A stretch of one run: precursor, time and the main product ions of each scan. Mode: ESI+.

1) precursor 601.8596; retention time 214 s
89.057 480
133.085 547
177.112 343
590.869 558
591.373 248
593.348 973
593.852 385
599.386 527
599.881 292
601.854 999

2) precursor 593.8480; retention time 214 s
89.058 957
133.084 999
177.111 527
188.100 230
221.139 266
223.125 142
237.074 173
276.150 188
351.146 145
593.840 251

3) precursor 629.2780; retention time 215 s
124.084 43
193.038 55
286.096 43
463.248 56
476.098 45
544.926 43
626.352 531
626.853 211
627.349 144
629.277 999

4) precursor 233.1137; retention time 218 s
88.050 118
96.089 121
116.068 103
134.955 74
143.084 94
165.013 97
188.036 118
196.014 97
228.024 147
233.114 999

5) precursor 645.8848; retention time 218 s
89.058 295
133.083 343
199.126 126
397.260 117
401.200 138
634.889 211
637.367 328
637.865 262
643.406 319
645.882 999

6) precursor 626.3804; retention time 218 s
80.053 111
89.057 212
133.084 228
177.111 243
221.132 150
243.151 114
243.942 104
623.034 999
623.857 108
624.030 230

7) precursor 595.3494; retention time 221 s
133.088 92
272.155 112
343.170 217
344.170 241
345.179 353
347.118 110
470.268 570
471.268 262
593.333 217
595.352 999

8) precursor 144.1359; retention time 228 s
83.075 40
84.956 45
88.072 132
117.067 73
117.964 41
122.020 128
126.090 41
128.043 61
141.956 51
144.136 999

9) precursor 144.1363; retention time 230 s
75.025 70
84.956 81
98.057 68
102.953 73
107.083 78
115.999 68
125.094 65
125.986 75
137.978 86
144.136 999

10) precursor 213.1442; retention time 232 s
97.994 61
113.022 70
127.033 51
133.082 93
138.101 51
143.992 52
181.179 70
191.011 63
195.120 121
213.145 999

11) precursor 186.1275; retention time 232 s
107.049 92
114.954 123
127.093 117
153.130 101
161.998 126
163.016 123
163.113 999
164.123 105
181.123 166
182.925 92

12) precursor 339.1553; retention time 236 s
106.999 54
165.086 52
176.071 62
216.998 57
337.099 275
337.141 62
337.165 69
337.197 55
337.234 54
339.154 999

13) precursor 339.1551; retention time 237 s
117.063 78
166.979 107
171.142 102
201.094 86
215.093 95
219.091 76
235.048 71
242.971 76
337.107 224
339.153 999

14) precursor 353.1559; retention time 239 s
93.072 112
99.083 112
156.996 103
252.988 112
272.006 106
293.137 237
318.997 125
320.075 131
334.023 96
353.159 999

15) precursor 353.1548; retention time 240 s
107.082 104
219.132 88
232.898 119
233.072 113
290.207 91
293.138 126
322.968 101
336.246 132
351.140 364
353.160 999

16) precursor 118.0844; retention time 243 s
100.039 51
115.056 55
118.084 999

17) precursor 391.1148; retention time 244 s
123.116 72
140.056 74
193.127 67
239.033 63
263.037 56
320.950 72
330.145 61
338.997 61
389.165 81
391.117 999

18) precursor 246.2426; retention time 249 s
88.074 41
106.081 54
157.073 40
206.075 41
212.149 37
222.054 39
223.052 53
228.230 108
229.993 40
246.240 999

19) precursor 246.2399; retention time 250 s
88.073 58
124.084 207
174.006 62
176.095 64
187.080 75
203.145 62
228.227 83
229.100 64
229.242 67
246.240 999

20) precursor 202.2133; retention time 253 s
95.084 59
160.960 67
162.975 59
172.955 67
184.098 70
200.046 84
200.235 65
202.215 999

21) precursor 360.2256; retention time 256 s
109.062 425
121.098 383
123.078 510
155.079 553
165.126 584
195.110 372
253.071 372
313.206 510
341.209 542
360.223 999

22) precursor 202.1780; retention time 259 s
109.096 19
117.066 22
158.156 21
160.051 19
174.184 287
175.189 39
184.166 93
184.206 50
185.211 36
202.178 999

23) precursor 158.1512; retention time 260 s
76.925 78
102.090 128
115.050 75
115.953 45
128.954 83
129.069 65
131.089 73
139.111 120
158.151 999

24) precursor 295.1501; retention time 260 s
95.082 120
109.100 59
111.078 65
167.139 63
189.163 49
235.126 130
264.261 77
273.079 65
293.142 93
295.148 999

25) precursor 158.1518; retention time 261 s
81.067 47
102.090 150
116.979 54
126.049 84
129.068 82
129.088 63
130.007 42
141.957 49
158.151 999

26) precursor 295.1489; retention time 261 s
81.071 84
95.084 98
108.088 67
135.121 74
147.086 102
178.986 88
191.030 79
228.127 84
235.126 172
295.150 999

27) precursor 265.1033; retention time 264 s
81.068 121
94.072 183
106.036 51
138.984 53
212.050 55
217.874 58
224.042 97
252.141 80
263.252 87
265.103 999

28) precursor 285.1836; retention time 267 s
121.062 999
122.065 102
133.099 69
145.098 80
147.077 75
147.114 65
151.111 198
225.147 78
267.174 270
285.181 919

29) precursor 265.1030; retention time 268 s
123.042 57
147.082 55
153.024 50
218.100 81
219.948 75
220.989 68
236.961 68
261.031 59
263.194 59
265.104 999

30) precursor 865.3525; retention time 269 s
169.003 117
299.110 92
306.042 86
330.126 92
386.094 161
411.109 86
614.750 94
619.819 111
699.394 86
865.345 999

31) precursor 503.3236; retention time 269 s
145.099 101
149.127 103
231.132 89
333.715 84
372.953 103
401.217 118
414.145 111
452.969 118
480.068 89
503.319 999

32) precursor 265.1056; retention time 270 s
169.121 92
202.076 86
213.869 63
219.119 109
222.871 100
251.013 66
259.124 60
263.160 112
263.228 72
265.103 999

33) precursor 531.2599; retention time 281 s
127.106 104
222.151 98
261.092 122
265.159 107
430.154 110
445.181 98
482.976 113
487.512 101
529.187 98
531.259 999

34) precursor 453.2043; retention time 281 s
99.077 97
213.132 103
247.054 88
257.002 109
312.164 115
395.196 136
416.932 91
422.243 88
451.181 136
453.207 999

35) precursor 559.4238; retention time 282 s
117.093 999
175.131 504
233.177 401
291.209 420
299.173 327
319.063 317
430.047 327
541.394 756
542.401 457
559.425 700

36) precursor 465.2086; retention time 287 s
133.100 112
159.119 106
345.160 118
385.212 109
389.220 184
390.229 112
390.277 100
405.191 178
461.225 123
465.214 999

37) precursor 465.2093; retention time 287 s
119.091 110
145.095 137
159.114 113
305.667 110
347.184 146
393.152 130
405.188 216
407.202 153
456.689 120
465.212 999

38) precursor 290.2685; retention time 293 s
119.080 61
122.071 75
137.008 64
166.073 81
210.221 110
243.251 64
257.099 78
281.934 78
288.257 64
290.271 999

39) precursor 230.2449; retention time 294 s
121.972 44
143.076 86
144.996 125
165.121 104
192.859 81
212.232 110
215.117 44
221.961 86
230.246 999

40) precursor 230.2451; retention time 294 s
125.094 78
137.965 125
165.055 53
184.159 78
189.009 83
195.138 58
208.048 70
211.139 120
223.930 63
230.246 999

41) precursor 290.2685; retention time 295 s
101.058 73
122.079 112
136.924 57
164.915 57
169.015 63
227.196 67
242.245 283
243.251 61
273.185 90
290.266 999

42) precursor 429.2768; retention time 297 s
133.063 94
133.101 66
159.115 72
189.071 83
213.052 81
385.130 83
391.151 114
400.029 72
403.139 68
429.280 999

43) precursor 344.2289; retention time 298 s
121.062 999
122.065 135
135.079 157
135.114 321
163.146 141
269.189 664
297.220 323
307.203 155
325.214 361
344.225 165

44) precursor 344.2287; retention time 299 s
121.063 999
135.114 334
147.079 143
161.096 136
163.147 115
173.094 137
269.188 609
297.221 361
325.215 460
344.229 133

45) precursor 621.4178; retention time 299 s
212.914 124
243.941 100
246.921 100
267.943 100
288.930 114
475.995 157
477.990 126
540.006 366
558.013 132
621.419 999

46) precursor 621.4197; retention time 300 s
243.937 110
247.931 183
274.931 127
287.948 105
351.955 105
393.967 169
477.992 141
540.005 270
558.019 160
621.418 999

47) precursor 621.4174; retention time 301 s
243.936 120
247.931 108
269.932 117
289.943 183
351.961 128
393.967 227
477.982 133
540.007 335
558.015 183
621.417 999

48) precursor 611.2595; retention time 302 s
129.069 112
155.004 82
229.158 186
317.214 104
371.181 89
431.200 99
491.223 106
492.214 112
551.242 288
611.268 999

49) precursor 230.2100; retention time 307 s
85.098 159
173.130 105
175.144 88
184.208 157
202.216 589
204.090 105
212.193 114
213.193 117
215.080 80
230.208 999

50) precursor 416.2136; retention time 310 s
107.083 47
111.043 21
119.083 999
120.087 112
135.078 174
136.084 58
147.062 36
281.138 40
391.147 21
416.210 22

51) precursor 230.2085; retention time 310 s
107.082 136
155.142 144
184.204 163
185.128 109
202.216 770
212.148 93
212.196 198
213.157 132
213.199 183
230.208 999

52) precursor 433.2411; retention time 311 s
119.083 999
120.088 60
135.077 326
136.082 91
281.142 96
387.143 49
405.162 131
415.211 269
416.213 55
423.172 68

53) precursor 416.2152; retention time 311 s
107.084 23
119.083 999
120.086 122
129.054 22
130.059 23
135.079 171
136.081 31
221.149 31
416.210 44

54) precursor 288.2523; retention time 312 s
88.074 656
95.082 100
106.084 999
120.087 113
167.078 107
177.110 120
227.197 443
242.249 495
266.801 116
288.248 786

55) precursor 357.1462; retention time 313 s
85.100 79
91.051 106
147.079 131
149.098 101
163.141 106
216.091 114
314.181 133
333.191 161
355.240 98
357.144 999

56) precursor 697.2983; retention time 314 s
136.932 128
149.128 147
255.173 249
256.181 175
343.124 137
577.259 351
610.693 128
637.281 287
649.351 112
697.301 999

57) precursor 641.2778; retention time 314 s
199.142 92
343.124 88
579.263 80
581.259 172
582.270 84
611.900 88
620.341 113
639.293 214
639.334 126
641.281 999

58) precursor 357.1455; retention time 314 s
77.006 67
146.104 55
169.046 65
171.134 57
293.094 63
314.151 61
314.181 71
332.197 97
355.122 55
357.146 999

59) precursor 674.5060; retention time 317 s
117.089 392
177.142 102
290.185 99
353.205 138
357.147 265
375.156 138
544.334 102
657.472 215
658.493 198
674.511 999

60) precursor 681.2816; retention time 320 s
124.035 213
149.059 50
217.111 56
296.173 54
335.167 67
357.146 83
558.244 89
559.249 54
679.350 58
679.461 999

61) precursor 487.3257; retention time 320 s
233.187 163
247.172 75
353.226 123
383.155 78
419.175 98
421.132 93
437.190 98
442.168 64
483.122 78
487.323 999

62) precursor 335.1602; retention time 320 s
101.098 105
124.038 158
150.058 109
196.024 93
216.167 136
249.129 87
290.938 99
296.195 102
333.218 90
335.164 999

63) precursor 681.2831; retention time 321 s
124.035 130
313.182 166
335.171 137
349.174 125
357.122 94
357.144 114
371.162 103
372.162 103
679.368 96
679.467 999

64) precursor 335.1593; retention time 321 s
105.032 62
124.036 250
133.100 94
139.112 62
159.035 71
173.090 97
191.138 88
234.194 65
275.164 79
335.160 999

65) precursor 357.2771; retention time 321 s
83.081 471
119.084 999
121.099 471
147.113 556
150.134 500
297.212 485
315.190 842
332.194 485
333.215 599
336.203 471

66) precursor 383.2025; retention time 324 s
117.067 85
133.064 101
171.146 114
267.116 180
293.108 111
301.119 79
314.862 79
381.178 171
381.210 95
383.203 999

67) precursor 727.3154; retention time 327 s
225.159 203
285.186 184
428.214 147
607.272 277
665.327 221
667.301 387
668.297 186
703.292 161
725.329 792
727.322 999

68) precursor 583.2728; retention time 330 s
147.115 46
174.137 59
401.224 58
461.249 149
463.224 102
521.276 145
523.250 141
524.255 56
581.292 726
583.276 999

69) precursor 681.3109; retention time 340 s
90.064 68
218.131 72
238.150 99
357.139 68
377.200 79
621.295 170
677.364 72
679.291 110
679.467 95
681.313 999

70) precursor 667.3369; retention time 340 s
227.178 122
287.200 207
345.221 124
347.225 146
487.266 117
548.308 129
549.268 153
607.308 122
609.302 277
667.330 999

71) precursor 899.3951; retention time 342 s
181.099 110
182.104 102
200.152 102
337.216 124
597.303 116
657.320 118
779.343 129
839.362 226
897.406 443
899.390 999

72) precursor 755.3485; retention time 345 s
131.082 115
573.301 188
575.309 89
693.346 105
695.326 212
696.338 88
713.323 98
731.360 96
753.368 580
755.352 999

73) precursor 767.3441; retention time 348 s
133.100 102
177.110 114
178.114 123
209.154 99
213.170 102
407.221 121
498.255 131
648.301 198
705.047 99
767.350 999

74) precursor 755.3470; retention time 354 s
253.197 93
254.195 70
635.301 62
636.312 59
693.345 106
695.330 128
696.319 60
753.369 253
753.496 170
755.351 999

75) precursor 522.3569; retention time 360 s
104.104 141
133.098 190
155.097 171
184.070 999
203.182 233
345.207 168
463.271 474
465.246 203
504.336 127
522.361 709

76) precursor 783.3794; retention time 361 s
120.967 173
543.289 198
603.325 157
661.355 141
722.387 126
723.354 236
724.377 141
759.360 201
781.404 820
783.385 999

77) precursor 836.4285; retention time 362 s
145.099 272
169.102 347
279.209 753
339.229 999
459.280 320
461.280 305
481.268 278
601.300 289
759.369 566
781.368 310

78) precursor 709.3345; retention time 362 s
165.108 118
221.138 115
229.154 112
385.181 214
469.255 216
509.326 128
576.676 110
649.320 198
706.313 104
709.343 999

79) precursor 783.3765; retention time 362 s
89.058 162
106.114 167
131.082 129
133.085 129
663.338 172
723.354 246
724.374 172
741.382 205
781.398 429
783.380 999

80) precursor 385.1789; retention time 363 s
123.119 60
173.025 40
181.028 43
221.187 46
276.118 49
342.218 103
357.847 63
360.226 97
383.329 52
385.177 999

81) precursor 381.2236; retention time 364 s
91.051 66
109.100 53
179.179 61
185.021 87
209.103 50
261.184 54
321.200 241
341.206 107
379.199 56
381.224 999

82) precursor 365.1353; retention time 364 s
81.070 80
94.075 59
99.079 56
123.119 52
137.094 42
187.061 49
348.246 140
363.195 89
363.323 47
365.139 999

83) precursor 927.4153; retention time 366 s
133.103 94
147.115 137
223.144 97
687.342 71
867.397 199
923.454 64
923.570 70
925.450 360
925.547 61
927.421 999

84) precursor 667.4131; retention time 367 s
85.100 237
89.057 592
133.083 635
144.077 317
177.111 537
247.206 335
291.227 405
665.417 367
665.758 304
667.409 999

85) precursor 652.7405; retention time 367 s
89.057 912
121.062 435
133.085 999
165.088 388
177.111 887
221.132 421
291.236 329
645.068 326
650.746 622
651.079 695

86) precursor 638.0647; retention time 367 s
85.099 224
89.057 576
124.080 268
133.084 473
177.111 482
221.137 213
291.232 304
636.071 296
636.406 444
638.056 999

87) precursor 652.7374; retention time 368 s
85.099 245
89.057 698
133.084 999
177.109 368
210.121 217
221.139 224
645.066 225
650.751 328
651.081 444
652.734 786

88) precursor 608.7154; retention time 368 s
85.098 278
87.041 272
89.058 999
133.083 817
177.108 558
188.100 314
221.138 360
495.249 264
606.724 379
607.050 314

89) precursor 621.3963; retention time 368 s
89.058 999
133.084 729
146.093 269
177.110 748
221.136 322
245.935 270
247.204 360
393.968 287
540.005 496
621.392 280

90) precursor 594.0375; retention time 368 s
85.098 293
89.057 734
133.084 999
165.085 305
177.110 691
188.101 365
588.022 331
588.354 332
592.045 360
592.377 319

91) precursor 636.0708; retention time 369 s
85.098 200
89.057 999
133.084 938
177.109 363
221.135 187
247.204 194
289.188 200
291.231 292
630.390 184
636.077 322

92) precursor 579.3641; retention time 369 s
85.099 500
89.057 980
121.061 282
127.146 332
133.084 999
177.109 544
188.101 324
210.115 376
221.137 276
291.227 285

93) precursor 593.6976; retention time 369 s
89.057 922
121.061 359
133.085 999
177.109 881
188.103 365
210.115 419
254.142 358
291.230 348
592.042 624
593.695 811

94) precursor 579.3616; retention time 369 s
89.057 979
121.062 438
133.083 999
144.077 319
177.111 634
188.100 345
221.136 363
451.228 332
577.374 405
579.356 338

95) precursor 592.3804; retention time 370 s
85.099 321
89.057 950
121.064 326
133.083 999
147.076 187
177.110 534
210.112 283
291.230 364
407.200 209
495.253 231

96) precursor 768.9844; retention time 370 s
89.057 213
133.083 260
177.109 151
221.135 96
247.203 87
291.232 126
757.992 98
766.505 570
767.010 550
768.987 999

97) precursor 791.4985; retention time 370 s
89.057 632
133.084 581
177.109 257
221.136 203
247.204 279
291.232 206
788.522 631
789.026 784
789.526 474
791.498 999

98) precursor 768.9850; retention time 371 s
89.057 303
133.084 231
177.110 161
221.136 112
247.204 113
291.230 100
757.996 107
766.508 706
767.010 612
768.985 999

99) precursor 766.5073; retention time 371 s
89.057 550
133.084 523
177.111 396
221.136 156
247.204 303
291.230 305
757.992 177
758.502 169
760.979 142
766.506 999

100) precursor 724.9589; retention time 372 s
89.058 230
133.084 232
177.110 203
221.138 81
247.205 106
291.229 133
716.453 114
722.482 533
722.983 439
724.959 999

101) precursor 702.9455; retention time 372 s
85.099 150
89.057 499
133.084 497
177.113 186
221.136 157
247.206 327
291.230 215
700.467 380
700.970 445
702.945 999

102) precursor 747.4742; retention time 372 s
89.057 423
121.063 200
133.084 701
177.109 235
247.202 234
291.229 288
744.497 687
744.997 802
745.499 419
747.474 999

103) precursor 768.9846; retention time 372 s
89.057 389
133.083 417
177.109 240
247.205 245
291.228 214
757.992 145
758.499 108
766.504 880
767.011 650
768.985 999

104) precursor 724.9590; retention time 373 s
89.057 224
133.084 319
177.111 147
221.137 120
291.231 124
713.970 126
716.947 107
722.482 701
722.981 416
724.959 999

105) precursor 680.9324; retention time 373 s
89.057 422
133.084 347
177.112 223
247.205 181
291.231 136
669.943 155
672.424 146
678.456 516
678.959 329
680.932 999

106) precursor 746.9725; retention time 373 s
89.057 276
133.083 343
177.110 210
221.134 135
247.207 183
291.232 167
735.980 135
744.497 559
744.993 423
746.973 999

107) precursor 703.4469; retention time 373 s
89.058 550
133.084 471
177.110 202
247.204 193
291.229 150
694.435 165
700.471 435
700.969 455
701.473 161
703.448 999

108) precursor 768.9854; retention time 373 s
89.058 503
133.084 447
177.110 166
247.204 270
451.229 133
757.988 217
758.503 130
766.509 708
767.011 790
768.986 999

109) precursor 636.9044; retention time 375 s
89.057 366
133.084 408
177.111 275
291.230 223
625.917 238
628.392 215
628.897 199
634.428 397
634.931 388
636.908 999

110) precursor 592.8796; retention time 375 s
89.058 798
133.084 871
177.110 499
247.207 280
581.894 262
584.371 350
584.871 259
590.406 549
590.902 350
592.880 999

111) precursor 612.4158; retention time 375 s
89.058 823
133.085 861
177.110 532
227.200 614
247.205 425
603.897 892
604.912 361
606.380 642
609.330 342
612.412 999

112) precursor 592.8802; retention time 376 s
89.057 459
133.084 524
177.108 218
221.135 234
581.885 256
584.365 275
584.865 223
590.404 302
590.908 250
592.882 999

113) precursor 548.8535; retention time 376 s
85.098 418
89.058 896
121.064 606
133.083 999
177.111 391
221.135 390
291.230 621
477.265 365
540.344 454
548.849 758

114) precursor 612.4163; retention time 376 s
89.057 863
121.062 375
133.083 956
177.109 542
227.198 866
247.205 366
603.901 638
604.405 459
606.379 597
612.418 999

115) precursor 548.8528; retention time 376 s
85.099 369
89.057 999
133.085 653
177.111 623
247.201 399
291.230 468
471.297 368
540.342 525
540.839 342
548.851 769

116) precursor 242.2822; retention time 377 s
83.083 24
97.099 15
98.099 19
103.074 34
174.123 21
183.171 41
201.184 249
202.184 70
219.189 91
242.283 999

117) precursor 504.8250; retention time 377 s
85.098 544
89.058 999
121.062 265
127.146 265
133.084 801
165.092 533
177.112 289
254.142 312
291.230 338
496.818 268

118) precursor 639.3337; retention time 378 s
89.057 201
133.085 210
177.109 130
221.138 153
579.317 383
628.396 132
636.904 448
637.357 236
637.403 485
639.341 999

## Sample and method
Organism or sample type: Homo sapiens
MS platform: maXis
Study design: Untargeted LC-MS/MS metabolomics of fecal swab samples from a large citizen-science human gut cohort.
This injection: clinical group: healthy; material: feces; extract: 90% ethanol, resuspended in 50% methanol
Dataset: AmericanGut3K dataset
Accession: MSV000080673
